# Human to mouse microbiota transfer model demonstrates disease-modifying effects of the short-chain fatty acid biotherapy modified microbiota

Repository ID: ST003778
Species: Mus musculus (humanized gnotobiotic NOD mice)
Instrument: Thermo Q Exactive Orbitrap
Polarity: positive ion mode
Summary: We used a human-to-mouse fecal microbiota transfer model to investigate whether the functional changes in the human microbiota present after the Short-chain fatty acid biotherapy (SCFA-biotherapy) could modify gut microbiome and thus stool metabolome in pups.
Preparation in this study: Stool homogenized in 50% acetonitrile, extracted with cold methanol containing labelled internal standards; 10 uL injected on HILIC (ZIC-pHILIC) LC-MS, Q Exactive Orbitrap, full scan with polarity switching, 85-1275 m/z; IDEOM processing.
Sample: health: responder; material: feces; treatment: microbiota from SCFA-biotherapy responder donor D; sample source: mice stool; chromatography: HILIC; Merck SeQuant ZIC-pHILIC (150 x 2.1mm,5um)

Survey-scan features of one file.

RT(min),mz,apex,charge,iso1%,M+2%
10.18,294.1561,3.3e6,-,-,-
10.18,138.0432,2.3e6,-,-,-
10.18,452.1646,1.9e6,-,-,-
10.18,157.0611,1.8e6,-,-,-
10.18,204.0070,1.5e6,-,-,-
10.18,216.1345,1.3e6,-,-,-
10.18,317.1480,1.3e6,-,-,-
10.18,387.1917,1.1e6,-,-,-
10.19,364.1364,5.3e6,1,21,-
10.19,159.0280,5.1e6,-,-,-
10.19,274.0927,2.9e6,-,-,-
10.19,294.1193,2.6e6,-,-,-
10.19,112.0379,1.1e6,-,-,-
10.19,203.1031,1.1e6,-,-,-
10.21,245.1499,1.9e6,-,-,-
10.21,279.1710,1.7e6,-,-,-
10.21,268.0811,1.6e6,-,-,-
10.21,141.1138,1.4e6,-,-,-
10.21,373.1605,1.4e6,-,-,-
10.21,157.0975,1.2e6,-,-,-
10.22,305.1710,3.5e6,-,-,-
10.22,204.1598,1.8e6,-,-,-
10.22,430.1814,1.7e6,-,-,-
10.22,249.1084,1.4e6,-,-,-
10.22,184.1085,1.2e6,-,-,-
10.24,250.0806,4.5e6,-,-,-
10.24,542.2562,1.3e6,-,-,-
10.25,244.1296,5.5e6,-,-,-
10.25,565.1562,2.8e6,-,-,-
10.25,285.1435,1.6e6,-,-,-
10.25,335.1451,1.2e6,-,-,-
10.25,368.1825,1.1e6,-,-,-
10.27,431.1788,5.2e6,1,34,-
10.27,328.1613,3.3e6,-,-,-
10.27,275.1971,2.0e6,-,-,-
10.27,291.1558,1.3e6,-,-,-
10.28,453.1601,5.0e6,-,-,-
10.28,366.1399,2.7e6,-,-,-
10.28,113.0477,1.8e6,-,-,-
10.30,325.1390,4.8e6,-,-,-
10.30,399.0841,1.4e6,-,-,-
10.30,349.1487,1.2e6,-,-,-
10.30,321.1447,1.2e6,-,-,-
10.30,536.1958,1.1e6,-,-,-
10.30,206.0452,1.0e6,-,-,-
10.31,296.1498,4.2e6,-,-,-
10.31,491.2513,2.0e6,-,-,-
10.33,178.0615,4.8e6,-,-,-
10.33,204.0511,4.1e6,-,-,-
10.33,218.0928,2.5e6,-,-,-
10.33,204.1635,2.3e6,-,-,-
10.33,199.0718,2.2e6,-,-,-
10.33,236.1496,1.9e6,-,-,-
10.33,266.1752,1.8e6,-,-,-
10.33,248.1029,1.7e6,-,-,-
10.33,266.1869,1.7e6,-,-,-
10.33,374.1563,1.5e6,-,-,-
10.33,308.1130,1.3e6,-,-,-
10.33,377.1019,1.3e6,-,-,-
10.33,454.1628,1.2e6,-,-,-
10.34,348.1451,3.9e6,-,-,-
10.34,309.1445,3.3e6,-,-,-
10.34,223.0719,3.0e6,-,-,-
10.34,218.0486,2.0e6,-,-,-
10.34,181.0974,1.4e6,-,-,-
10.34,348.1771,1.3e6,-,-,-
10.34,380.1351,1.2e6,-,-,-
10.34,180.0657,1.1e6,-,-,-
10.36,204.0611,4.9e6,-,-,-
10.36,115.0867,4.5e6,-,-,-
10.36,196.0045,2.7e6,-,-,-
10.36,262.0983,1.6e6,-,-,-
10.36,328.1247,1.4e6,-,-,-
10.38,155.0455,2.5e6,-,-,-
10.38,138.0188,1.9e6,-,-,-
10.38,299.1605,1.8e6,-,-,-
10.38,447.2167,1.5e6,-,-,-
10.38,165.0761,1.2e6,-,-,-
10.38,291.1191,1.1e6,-,-,-
10.38,357.2135,1.1e6,-,-,-
10.38,172.0609,1.1e6,-,-,-
10.38,326.1229,1.1e6,-,-,-
10.39,212.1040,4.7e6,-,-,-
10.39,318.1670,3.6e6,-,-,-
10.39,305.1169,1.8e6,-,-,-
10.39,350.1830,1.4e6,-,-,-
10.39,209.1289,1.2e6,-,-,-
10.41,204.1184,3.9e6,-,-,-
10.41,306.1817,2.0e6,-,-,-
10.41,288.1268,1.4e6,-,-,-
10.41,392.1379,1.4e6,-,-,-
10.41,415.1820,1.3e6,-,-,-
10.42,86.0965,3.9e6,-,-,-
10.42,239.1136,3.4e6,-,-,-
10.42,167.5995,3.3e6,-,-,-
10.42,398.1451,2.1e6,-,-,-
10.42,289.1181,1.7e6,-,-,-
10.42,294.0960,1.4e6,-,-,-
10.42,228.1790,1.3e6,-,-,-
10.42,173.0924,1.2e6,-,-,-
